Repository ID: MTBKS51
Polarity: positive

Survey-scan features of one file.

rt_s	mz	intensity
851	560.517	6.4e1
851	580.579	4.7e1
851	486.412	4.4e1
851	747.557	4.1e1
851	554.555	4.0e1
851	500.428	3.8e1
851	243.891	3.8e1
852	487.382	5.0e1
852	434.380	5.7e1
852	592.571	5.5e1
853	412.392	6.3e1
853	703.540	5.4e1
853	485.399	4.2e1
853	137.971	3.7e1
853	565.553	3.6e1
853	142.995	3.5e1
853	421.362	5.4e1
853	284.916	3.6e1
854	658.508	1.2e2
854	396.347	6.6e1
854	546.496	5.1e1
854	446.369	3.8e1
854	562.535	6.9e1
854	512.411	6.1e1
854	491.442	4.2e1
854	495.473	3.8e1
854	409.363	3.7e1
855	615.487	7.0e1
855	584.482	5.6e1
855	443.338	4.6e1
855	530.469	4.5e1
855	509.402	4.3e1
855	634.633	3.6e1
855	445.346	3.5e1
855	141.962	4.9e1
855	537.512	4.9e1
855	624.620	3.8e1
856	496.452	1.0e2
856	494.475	6.9e1
856	532.482	5.5e1
856	529.432	4.8e1
856	243.889	4.2e1
856	505.453	4.1e1
856	618.593	4.1e1
856	526.439	1.5e2
856	440.415	1.2e2
856	490.441	9.9e1
856	410.367	9.8e1
856	454.441	9.4e1
856	524.516	6.4e1
856	356.392	5.6e1
856	158.970	4.5e1
856	425.396	4.3e1
856	519.477	3.7e1
857	620.614	4.9e1
857	512.516	3.5e1
857	422.381	8.1e1
857	467.444	5.5e1
857	437.391	5.2e1
857	659.513	4.9e1
857	449.397	4.2e1
857	554.561	4.0e1
857	636.629	3.6e1
857	591.554	3.4e1
858	570.464	1.5e2
858	522.503	8.0e1
858	538.530	7.6e1
858	421.356	5.6e1
858	568.572	4.7e1
858	481.458	4.2e1
858	451.409	7.0e1
858	516.450	4.9e1
859	584.488	5.9e1
859	489.422	5.0e1
859	527.441	5.7e1
859	486.412	4.6e1
860	465.416	8.8e1
860	544.483	5.5e1
860	398.379	4.1e1
860	397.354	3.7e1
861	510.503	7.9e1
861	467.435	6.6e1
861	618.584	5.2e1
861	558.506	4.7e1
861	551.533	4.3e1
861	634.632	4.2e1
861	408.368	8.8e1
861	588.541	6.3e1
861	441.427	5.9e1
861	523.496	5.2e1
861	284.920	4.4e1
861	461.387	3.7e1
861	577.549	3.6e1
862	526.435	1.4e2
862	410.362	8.8e1
862	592.579	5.9e1
862	493.461	5.6e1
862	602.554	4.7e1
862	472.396	4.5e1
862	523.507	4.4e1
862	579.563	3.9e1
862	474.408	6.8e1
862	512.413	5.6e1
862	517.468	3.5e1
863	546.502	6.9e1
863	596.615	3.7e1
863	450.408	1.3e2
863	436.398	1.1e2
863	528.430	1.0e2
863	479.446	6.9e1
863	542.443	5.9e1
863	529.444	4.7e1
863	500.423	4.7e1
863	616.572	4.4e1
863	630.598	3.9e1
864	520.486	8.2e1
864	556.463	7.1e1
864	594.595	6.5e1
864	396.350	6.1e1
864	618.595	5.8e1
864	456.450	5.6e1
865	614.503	1.2e2
865	422.376	8.1e1
865	532.479	7.8e1
865	510.495	7.4e1
865	442.438	6.5e1
865	554.567	4.8e1
865	446.370	3.9e1
865	142.996	3.6e1
865	606.598	5.9e1
865	463.407	5.8e1
865	549.517	5.5e1
865	454.372	5.4e1
865	567.565	4.4e1
865	526.536	4.3e1
865	561.518	4.2e1
865	703.537	4.0e1
866	482.433	1.5e2
866	462.410	1.1e2
866	548.521	8.5e1
866	498.402	5.9e1
866	577.550	4.9e1
866	440.426	1.4e2
866	465.421	9.7e1
866	558.498	5.8e1
866	414.408	4.8e1
866	553.450	3.8e1
866	498.508	3.6e1
867	377.330	4.7e1
867	443.341	4.6e1
867	468.455	1.1e2
867	522.498	8.8e1
867	578.563	7.5e1
867	615.469	4.8e1
867	485.392	4.5e1
867	596.612	4.2e1
867	435.378	4.1e1
867	650.655	4.1e1
868	574.535	6.9e1
868	455.441	6.1e1
868	487.386	5.5e1
868	367.192	4.6e1
868	636.645	4.3e1
868	659.507	4.1e1
868	447.369	4.4e1
868	497.488	4.0e1
868	458.378	3.8e1
868	511.508	3.5e1
869	537.516	6.7e1
869	489.419	6.4e1
869	514.455	6.3e1
869	568.575	5.9e1
869	475.414	5.6e1
869	427.407	5.3e1
869	186.984	9.5e1
869	143.967	8.9e1
869	448.392	7.8e1
869	412.394	7.4e1
869	556.460	6.7e1
869	622.621	5.5e1
869	535.505	5.5e1
869	484.483	5.2e1
869	716.551	3.4e1
870	448.398	8.0e1
870	588.548	7.0e1
870	514.439	6.4e1
870	549.524	4.9e1
870	554.453	4.2e1
870	400.395	3.6e1
870	496.485	8.4e1
870	546.504	8.3e1
870	702.535	6.6e1
870	423.368	6.1e1
870	460.399	5.7e1
870	662.656	4.0e1
871	544.483	7.7e1
871	396.351	7.5e1
871	486.405	4.7e1
871	630.593	4.7e1
871	411.373	4.6e1
871	409.357	4.6e1
871	603.554	4.2e1
871	501.422	4.2e1
871	286.914	3.9e1
871	673.521	3.8e1
871	438.404	1.9e2
871	498.411	6.5e1
871	463.417	5.9e1
871	521.488	5.2e1
871	449.390	5.0e1
871	367.193	4.6e1
871	582.589	4.5e1
871	585.508	4.3e1
871	485.399	4.1e1
872	534.497	1.0e2
872	580.573	9.6e1
872	451.408	7.5e1
872	441.424	6.7e1
872	620.614	6.0e1
872	558.507	6.0e1
872	521.480	5.7e1
872	552.546	9.7e1
872	482.476	8.3e1
872	439.405	7.3e1
872	394.352	5.7e1
872	575.543	5.0e1
873	434.383	6.3e1
873	554.556	5.9e1
873	543.451	4.0e1
873	397.350	3.9e1
873	508.482	1.0e2
873	658.508	1.0e2
873	434.375	7.1e1
873	571.475	6.1e1
873	284.918	4.9e1
873	449.395	4.8e1
874	428.425	7.6e1
874	616.457	3.6e1
874	149.027	3.6e1
874	588.540	7.6e1
874	605.582	5.7e1
874	435.374	5.0e1
874	411.366	4.9e1
874	646.616	4.6e1
874	473.386	4.6e1
875	468.450	1.6e2
875	584.498	7.4e1
875	632.607	6.5e1
875	598.526	4.9e1
875	414.411	4.9e1
875	511.506	4.2e1
875	433.360	4.2e1
875	113.968	3.7e1
875	243.892	6.1e1
875	591.563	5.7e1
875	563.536	5.7e1
875	543.469	5.1e1
875	446.378	5.0e1
875	559.501	4.1e1
875	640.570	3.8e1
875	407.347	3.6e1
876	578.567	1.1e2
876	493.461	8.6e1
876	489.415	6.2e1
876	475.416	6.0e1
876	445.341	5.3e1
876	498.505	4.8e1
876	447.378	4.8e1
876	642.585	4.5e1
876	391.292	4.3e1
876	609.620	4.0e1
876	587.521	3.8e1
876	400.400	3.7e1
876	649.632	3.5e1
876	548.521	1.2e2
876	560.516	9.0e1
876	509.490	6.1e1
876	674.647	3.4e1
877	618.590	7.2e1
877	460.389	5.8e1
877	427.412	4.1e1
877	522.501	1.3e2
877	439.412	6.7e1
877	533.481	6.1e1
877	425.398	4.7e1
877	703.532	3.7e1
878	502.437	1.1e2
878	566.563	1.1e2
878	474.412	8.4e1
878	427.399	5.5e1
878	443.333	4.5e1
878	410.365	1.1e2
878	484.388	1.0e2
878	469.459	7.4e1
878	620.605	7.4e1
878	144.989	4.7e1
878	638.311	3.9e1
878	401.292	3.6e1
879	482.444	1.9e2
879	426.410	1.0e2
879	551.530	6.7e1
879	486.413	5.0e1
879	603.561	4.3e1
879	554.457	4.2e1
879	472.394	4.1e1
879	515.433	3.8e1
879	513.522	3.6e1
879	440.352	7.3e1
879	512.518	5.9e1
879	379.309	4.1e1
880	580.571	9.5e1
880	553.550	6.4e1
880	646.626	5.7e1
880	486.403	5.3e1
880	545.479	4.3e1
880	512.418	7.6e1
880	514.443	7.4e1
880	537.515	6.9e1
880	549.517	6.2e1
880	335.278	5.1e1
880	612.567	4.7e1
880	406.351	3.5e1
881	448.393	8.7e1
881	556.471	7.8e1
881	582.597	7.5e1
881	489.428	6.6e1
881	394.345	5.5e1
881	588.547	9.1e1
881	529.442	7.4e1
881	434.374	6.1e1
881	702.545	4.9e1
881	617.582	4.4e1
881	649.648	3.6e1
881	587.534	3.5e1
881	400.397	3.4e1
882	256.269	1.1e2
882	488.422	1.1e2
882	498.405	7.4e1
882	437.391	6.4e1
882	412.395	6.3e1
882	485.396	4.5e1
882	604.578	1.0e2
882	584.493	8.7e1
882	544.482	8.6e1
882	620.612	8.6e1
882	533.484	6.1e1
882	141.963	5.7e1
882	366.323	5.3e1
882	640.580	4.4e1
882	165.994	3.7e1
882	670.615	3.6e1
883	477.431	9.3e1
883	428.424	8.2e1
883	551.537	7.3e1
883	635.624	5.7e1
883	409.361	4.6e1
883	158.971	3.9e1
883	458.378	3.9e1
883	469.463	8.4e1
883	565.550	7.2e1
883	571.481	6.7e1
883	449.389	6.7e1
883	377.334	4.1e1
883	313.912	4.1e1
884	510.500	1.3e2
884	562.536	1.3e2
884	455.441	9.6e1
884	441.425	7.3e1
884	421.359	6.8e1
884	368.325	3.8e1
884	593.577	5.7e1
884	391.288	5.2e1
884	511.397	3.5e1
885	495.474	9.3e1
885	526.536	7.1e1
885	515.443	6.8e1
885	486.412	6.0e1
885	568.572	7.6e1
885	457.458	4.8e1
885	432.364	3.7e1
885	165.991	3.6e1
886	440.423	1.7e2
886	141.964	5.7e1
886	414.411	5.2e1
886	499.404	4.4e1
886	527.539	4.1e1
886	592.576	1.5e2
886	505.462	1.1e2
886	602.562	9.8e1
886	451.416	7.4e1
886	553.561	4.6e1
887	491.442	8.7e1
887	622.622	8.3e1
887	636.645	7.0e1
887	525.516	6.7e1
887	380.331	4.9e1
887	444.362	4.3e1
887	475.413	7.3e1
887	549.522	7.3e1
887	463.417	6.9e1
